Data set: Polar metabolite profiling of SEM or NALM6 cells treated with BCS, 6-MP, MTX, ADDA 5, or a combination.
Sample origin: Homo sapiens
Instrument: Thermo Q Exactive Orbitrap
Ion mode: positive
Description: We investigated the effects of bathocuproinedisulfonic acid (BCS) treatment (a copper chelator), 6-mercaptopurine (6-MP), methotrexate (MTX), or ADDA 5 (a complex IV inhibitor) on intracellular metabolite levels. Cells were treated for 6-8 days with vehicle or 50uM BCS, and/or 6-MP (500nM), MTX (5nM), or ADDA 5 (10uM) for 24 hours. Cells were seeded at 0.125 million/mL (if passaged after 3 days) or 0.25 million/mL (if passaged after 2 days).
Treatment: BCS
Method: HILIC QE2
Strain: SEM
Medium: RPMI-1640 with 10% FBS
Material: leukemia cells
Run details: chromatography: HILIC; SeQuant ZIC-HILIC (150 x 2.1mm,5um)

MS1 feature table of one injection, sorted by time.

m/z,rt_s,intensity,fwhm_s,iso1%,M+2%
242.065,566,2.1e5,18,-,-
170.044,566,2.0e5,15,-,-
378.102,566,2.0e5,25,-,-
317.097,566,2.0e5,16,-,-
118.050,566,1.9e5,15,-,-
144.029,566,1.9e5,12,-,-
199.071,566,1.9e5,15,-,-
376.087,566,1.9e5,16,-,-
320.108,566,1.8e5,13,-,-
385.070,566,1.7e5,7,-,-
406.097,566,1.7e5,15,-,-
384.089,566,1.7e5,10,-,-
391.047,566,1.7e5,9,-,-
70.029,566,1.7e5,9,-,-
178.123,566,1.6e5,12,-,-
434.092,566,1.6e5,13,-,-
435.019,566,1.6e5,10,-,-
100.039,566,1.4e5,25,-,-
413.064,566,1.4e5,10,-,-
331.077,566,1.3e5,9,-,-
540.045,566,1.3e5,13,-,-
349.087,566,1.2e5,23,-,-
178.159,566,1.2e5,13,-,-
190.071,567,1.0e6,12,-,-
382.042,567,9.0e5,13,-,-
173.056,567,8.1e5,13,-,-
204.044,567,7.6e5,16,-,-
178.071,567,7.2e5,12,-,-
160.061,567,5.9e5,16,-,-
303.082,567,5.9e5,15,-,-
301.053,567,5.6e5,9,-,-
340.087,567,5.4e5,9,-,-
324.092,567,5.3e5,16,-,-
134.045,567,5.1e5,7,-,-
188.055,567,5.1e5,13,-,-
214.032,567,4.6e5,10,-,-
155.045,567,4.5e5,12,-,-
415.082,567,4.4e5,10,-,-
345.042,567,4.3e5,10,-,-
218.066,567,4.2e5,16,-,-
230.027,567,4.1e5,9,-,-
352.087,567,3.7e5,13,-,-
399.012,567,3.6e5,10,-,-
164.055,567,3.6e5,10,-,-
177.087,567,3.5e5,16,-,-
433.108,567,3.3e5,26,-,-
320.060,567,3.1e5,15,-,-
319.063,567,2.8e5,18,-,-
261.060,567,2.6e5,9,-,-
305.049,567,2.5e5,13,-,-
195.077,567,2.4e5,19,-,-
187.024,567,2.3e5,12,-,-
344.097,567,2.3e5,34,-,-
377.118,567,2.2e5,22,-,-
140.034,567,2.2e5,19,-,-
405.113,567,2.1e5,15,-,-
235.092,567,2.1e5,22,-,-
421.107,567,2.1e5,15,-,-
244.165,567,2.1e5,19,-,-
366.102,567,2.1e5,18,-,-
387.103,567,1.9e5,23,-,-
280.102,567,1.8e5,19,-,-
216.050,567,1.8e5,22,-,-
272.087,567,1.7e5,9,-,-
286.055,567,1.7e5,15,-,-
183.076,567,1.6e5,10,-,-
211.071,567,1.6e5,9,-,-
426.124,567,1.5e5,16,-,-
113.035,567,1.5e5,13,-,-
331.113,567,1.5e5,12,-,-
348.092,567,1.5e5,19,-,-
351.103,567,1.5e5,12,-,-
143.034,567,1.5e5,12,-,-
431.093,567,1.3e5,7,-,-
172.060,569,1.1e6,9,-,-
185.056,569,9.6e5,12,-,-
206.066,569,8.0e5,15,-,-
86.060,569,7.9e5,12,-,-
239.066,569,7.6e5,10,-,-
87.044,569,7.4e5,12,-,-
316.065,569,7.4e5,10,-,-
339.103,569,7.3e5,16,-,-
214.071,569,5.4e5,13,-,-
249.071,569,5.3e5,7,-,-
364.123,569,4.7e5,20,-,-
213.049,569,4.3e5,7,-,-
329.048,569,4.1e5,10,-,-
101.060,569,3.9e5,12,-,-
222.097,569,3.8e5,18,-,-
127.039,569,3.4e5,26,-,-
274.103,569,3.0e5,18,-,-
281.061,569,3.0e5,37,-,-
229.082,569,2.2e5,15,-,-
189.051,569,2.1e5,13,-,-
315.068,569,1.9e5,7,-,-
175.071,569,1.9e5,12,-,-
363.103,569,1.9e5,16,-,-
379.086,569,1.8e5,15,-,-
189.087,569,1.7e5,18,-,-
228.050,569,1.6e5,15,-,-
201.087,569,1.6e5,16,-,-
136.039,569,1.6e5,16,-,-
667.134,569,1.6e5,12,-,-
298.053,569,1.6e5,10,-,-
375.103,569,1.5e5,22,-,-
301.066,569,1.4e5,19,-,-
361.171,569,1.4e5,9,-,-
262.103,569,1.4e5,15,-,-
246.108,569,1.3e5,6,-,-
124.039,569,1.3e5,16,-,-
143.045,569,1.3e5,15,-,-
390.102,569,1.0e5,12,-,-
290.098,570,7.8e5,12,-,-
203.114,570,4.7e5,12,-,-
285.070,570,3.2e5,10,-,-
302.098,570,3.1e5,22,-,-
227.102,570,2.5e5,12,-,-
396.113,570,2.2e5,10,-,-
241.082,570,1.8e5,19,-,-
399.250,570,1.4e5,10,-,-
196.081,570,1.3e5,7,-,-
508.110,572,8.2e5,7,-,-
100.076,572,2.9e5,15,-,-
315.081,572,2.6e5,10,-,-
200.055,572,2.4e5,18,-,-
234.097,572,2.1e5,10,-,-
350.119,572,2.0e5,18,-,-
369.053,572,1.6e5,6,-,-
343.075,572,1.4e5,13,-,-
338.119,573,8.9e5,9,-,-
232.093,573,4.2e5,10,-,-
148.048,573,2.7e5,9,-,-
460.203,573,2.2e5,34,-,-
345.092,573,1.7e5,16,-,-
120.044,573,1.2e5,7,-,-
149.058,575,1.0e6,16,-,-
76.039,575,8.5e5,16,-,-
198.051,575,8.2e5,10,-,-
148.069,575,7.6e5,6,-,-
148.051,575,4.7e5,12,-,-
98.983,575,4.6e5,6,-,-
295.113,575,3.6e5,25,-,-
148.014,575,2.8e5,10,-,-
370.145,575,2.7e5,15,-,-
584.145,575,2.1e5,6,-,-
509.161,575,2.1e5,6,-,-
130.010,575,1.7e5,7,-,-
760.582,575,1.6e5,12,-,-
277.199,575,1.4e5,13,-,-
130.046,576,5.5e5,10,-,-
126.055,576,4.6e5,26,-,-
317.082,576,4.1e5,12,-,-
384.114,576,2.9e5,9,-,-
663.452,576,1.7e5,18,-,-
86.095,576,1.4e5,7,-,-
110.057,578,5.9e5,16,-,-
85.028,578,5.8e5,18,-,-
538.134,578,4.8e5,10,-,-
107.065,578,3.1e5,10,-,-
89.055,578,3.0e5,16,-,-
604.060,578,2.8e5,9,-,-
97.028,578,2.7e5,32,-,-
368.091,578,2.3e5,9,-,-
240.108,578,2.3e5,16,-,-
147.091,578,1.4e5,13,-,-
96.044,579,1.1e6,22,-,-
80.973,579,5.4e5,15,-,-
166.026,579,4.3e5,23,-,-
80.049,579,2.8e5,15,-,-
115.039,579,2.8e5,18,-,-
145.050,579,2.0e5,20,-,-
102.091,579,1.4e5,12,-,-
787.122,581,3.1e5,9,-,-
156.042,581,3.1e5,13,-,-
74.060,581,1.7e5,123,-,-
132.057,581,1.4e5,15,-,-
389.120,582,1.0e6,12,-,-
216.063,582,7.1e5,13,-,-
71.073,582,4.6e5,9,-,-
237.108,582,3.3e5,16,-,-
222.029,582,3.1e5,16,-,-
515.136,582,2.4e5,13,-,-
86.096,584,9.7e5,22,-,-
339.107,584,5.0e5,12,-,-
395.160,584,3.6e5,10,-,-
516.152,584,3.2e5,13,-,-
197.092,584,2.7e5,51,-,-
550.205,584,2.7e5,6,-,-
163.112,584,1.6e5,44,-,-
427.105,585,6.7e5,12,-,-
242.126,585,3.2e5,12,-,-
164.081,585,1.7e5,23,-,-
184.006,587,8.7e5,15,-,-
298.096,587,5.5e5,13,-,-
368.081,587,4.1e5,16,-,-
264.047,587,2.9e5,22,-,-
194.085,587,1.9e5,54,-,-
306.263,587,1.9e5,50,-,-
176.055,588,2.8e5,20,-,-
88.022,588,2.4e5,79,-,-
130.086,588,1.1e5,15,-,-
710.116,589,7.6e5,10,-,-
691.137,589,6.4e5,12,-,-
345.105,589,3.1e5,9,-,-
117.102,589,2.0e5,32,-,-
445.978,589,1.5e5,19,-,-
227.183,589,1.5e5,15,-,-
114.091,591,1.1e6,36,-,-
184.140,591,7.3e5,15,-,-
136.061,591,6.7e5,12,-,-
88.039,591,5.3e5,13,-,-
92.046,591,3.4e5,7,-,-
116.034,591,2.7e5,10,-,-
76.459,591,2.3e5,10,-,-
164.067,591,2.0e5,45,-,-
270.103,591,1.7e5,26,-,-
188.103,591,1.4e5,16,-,-
178.159,591,1.4e5,25,-,-
121.045,591,1.3e5,7,-,-
117.091,591,1.1e5,16,-,-
184.092,592,4.2e5,26,-,-
184.010,592,3.5e5,12,-,-
263.054,592,2.7e5,12,-,-
184.093,592,2.4e5,32,-,-
76.458,592,1.4e5,12,-,-
155.082,592,1.3e5,20,-,-
437.092,594,7.5e5,16,-,-
560.078,594,6.1e5,12,-,-
340.988,594,2.9e5,12,-,-
309.079,594,2.0e5,15,-,-
191.164,594,1.8e5,23,-,-
172.133,594,1.5e5,23,-,-
200.184,594,1.4e5,19,-,-
90.091,594,1.1e5,29,-,-
376.026,595,6.4e5,10,-,-
430.036,595,3.9e5,13,-,-
543.026,595,2.4e5,16,-,-
379.059,595,2.1e5,16,-,-
126.266,595,1.9e5,15,-,-
124.087,595,1.9e5,19,-,-
84.043,595,1.8e5,15,-,-
239.148,595,1.5e5,18,-,-
376.098,595,1.4e5,12,-,-
308.071,595,1.4e5,6,-,-
393.290,595,1.4e5,10,-,-
401.071,595,1.3e5,6,-,-
157.061,595,1.1e5,26,-,-
264.107,595,1.1e5,9,-,-
315.080,597,5.6e5,12,-,-
272.999,597,4.1e5,16,-,-
244.191,597,3.0e5,445,-,-
177.033,597,2.4e5,13,-,-
336.140,597,2.2e5,10,-,-
355.011,597,2.2e5,9,-,-
441.059,597,2.1e5,18,-,-
72.044,597,1.9e5,9,-,-
227.066,597,1.8e5,13,-,-
252.107,597,1.7e5,26,-,-
357.008,597,1.7e5,9,-,-
174.076,597,1.5e5,16,-,-
157.080,597,1.4e5,18,-,-
137.071,597,1.3e5,22,-,-
311.051,597,1.3e5,9,-,-
180.066,598,5.4e5,19,-,-
981.141,598,4.8e5,13,46,-
454.119,598,3.8e5,13,-,-
279.082,598,3.4e5,15,-,-
198.076,598,3.4e5,28,-,-
584.145,598,3.0e5,19,-,-
530.055,598,2.4e5,19,-,-
328.124,598,2.2e5,15,-,-
155.010,598,1.7e5,12,-,-
677.081,598,1.6e5,9,-,-
136.039,598,1.6e5,13,-,-
102.091,598,1.2e5,16,-,-
159.076,598,1.2e5,16,-,-
214.071,600,8.4e5,18,-,-
649.094,600,7.6e5,13,-,-
321.045,600,6.7e5,15,17,-
345.034,600,6.0e5,9,-,-
216.087,600,5.6e5,20,-,-
158.154,600,5.5e5,149,16,-
277.055,600,3.0e5,15,-,-
398.082,600,2.9e5,12,-,-
378.068,600,2.4e5,19,-,-
177.066,600,1.5e5,13,-,-
413.064,601,5.6e5,18,-,-
86.096,601,4.5e5,6,-,-
602.156,601,4.0e5,16,34,-
431.075,601,3.7e5,16,-,-
178.123,601,1.7e5,146,-,-
247.045,601,1.3e5,7,-,-
256.093,601,1.3e5,23,-,-
448.047,603,6.5e5,12,-,-
489.114,603,5.5e5,12,-,-
280.102,603,5.3e5,29,-,-
397.070,603,4.9e5,15,-,-
215.102,603,3.2e5,31,-,-
292.114,603,2.9e5,36,-,-
247.092,603,2.3e5,47,-,-
71.073,603,2.1e5,19,-,-
330.065,603,1.8e5,19,-,-
450.005,603,1.6e5,13,-,-
953.152,603,1.5e5,10,-,-
433.092,603,1.5e5,12,-,-
760.582,603,1.4e5,10,-,-
172.141,603,1.4e5,15,-,-
212.165,603,1.2e5,19,-,-
72.081,603,8.7e4,9,-,-
499.063,604,5.3e5,18,19,-
479.087,604,4.4e5,19,-,-
162.055,604,4.0e5,23,-,-
179.064,604,3.0e5,44,-,-
187.024,604,2.3e5,18,-,-
143.034,604,1.9e5,18,-,-
147.092,604,1.6e5,26,-,-
932.097,604,1.5e5,10,-,-
255.061,604,1.3e5,12,-,-
190.108,604,1.3e5,9,-,-
339.070,604,1.2e5,9,-,-
88.076,605,7.8e5,290,-,-
277.150,605,4.0e5,10,-,-
86.096,605,3.4e5,25,-,-
491.032,605,2.3e5,7,-,-
611.101,605,2.2e5,9,-,-
118.065,605,1.6e5,18,-,-
206.102,605,1.1e5,10,-,-
367.016,605,1.1e5,6,-,-
279.071,605,9.6e4,10,-,-
185.092,607,7.0e5,54,-,-
321.054,607,5.0e5,13,-,-
123.100,607,1.6e5,12,-,-
361.124,607,1.1e5,10,-,-
391.134,608,4.0e5,38,-,-
166.014,608,2.8e5,13,-,-
642.032,608,2.4e5,10,-,-
965.099,608,1.8e5,12,-,-
380.168,608,1.5e5,32,-,-
411.124,608,1.0e5,12,-,-
265.103,610,7.0e5,37,-,-
310.113,610,6.6e5,36,-,-
773.151,610,3.9e5,12,-,-
74.023,610,3.6e5,12,-,-
315.058,610,3.2e5,13,-,-
175.071,610,2.4e5,25,-,-
406.097,610,2.3e5,75,-,-
652.052,610,1.9e5,19,-,-
788.614,610,1.9e5,13,-,-
273.119,610,1.7e5,10,-,-
450.018,611,5.8e5,15,-,-
259.092,611,4.9e5,13,-,-
148.054,611,2.9e5,19,-,-
238.092,611,2.8e5,42,-,-
461.066,611,2.1e5,16,-,-
146.980,611,1.9e5,101,-,-
437.140,611,1.8e5,12,-,-
222.097,611,1.6e5,23,-,-
625.114,611,1.5e5,10,-,-
167.068,613,1.0e6,16,-,-
431.093,613,3.0e5,20,-,-
262.092,613,2.9e5,41,-,-
385.069,613,2.7e5,15,-,-
103.039,613,2.7e5,23,-,-
149.058,613,2.0e5,18,-,-
663.453,613,1.7e5,107,-,-
285.094,613,1.7e5,25,-,-
125.023,613,1.3e5,20,-,-
72.044,614,8.3e5,15,-,-
630.070,614,6.5e5,15,-,-
305.097,614,5.5e5,23,-,-
287.087,614,2.5e5,32,-,-
227.066,614,2.2e5,20,-,-
335.058,614,2.2e5,19,-,-
487.140,614,2.0e5,10,-,-
384.093,614,2.0e5,18,-,-
295.102,614,2.0e5,29,-,-
160.006,614,1.9e5,15,-,-
241.082,614,1.9e5,19,-,-
293.106,614,1.6e5,9,-,-
341.098,614,1.4e5,17,-,-
422.036,614,1.3e5,9,-,-
415.080,616,9.7e5,26,-,-
177.087,616,8.9e5,26,-,-
276.118,616,6.0e5,19,-,-
166.083,616,5.6e5,9,-,-
429.059,616,4.7e5,16,-,-
405.009,616,3.5e5,13,-,-
260.053,616,3.4e5,10,-,-
615.153,616,3.0e5,16,41,-
86.060,616,2.3e5,28,-,-
124.039,616,1.9e5,41,-,-
307.066,616,1.9e5,28,-,-
426.991,616,1.8e5,12,-,-
198.185,616,1.7e5,18,-,-
392.118,616,1.6e5,18,-,-
274.092,616,1.6e5,22,-,-
257.065,616,1.5e5,25,-,-
187.080,616,1.4e5,9,-,-
209.077,617,3.9e5,18,-,-
309.092,617,3.7e5,19,-,-
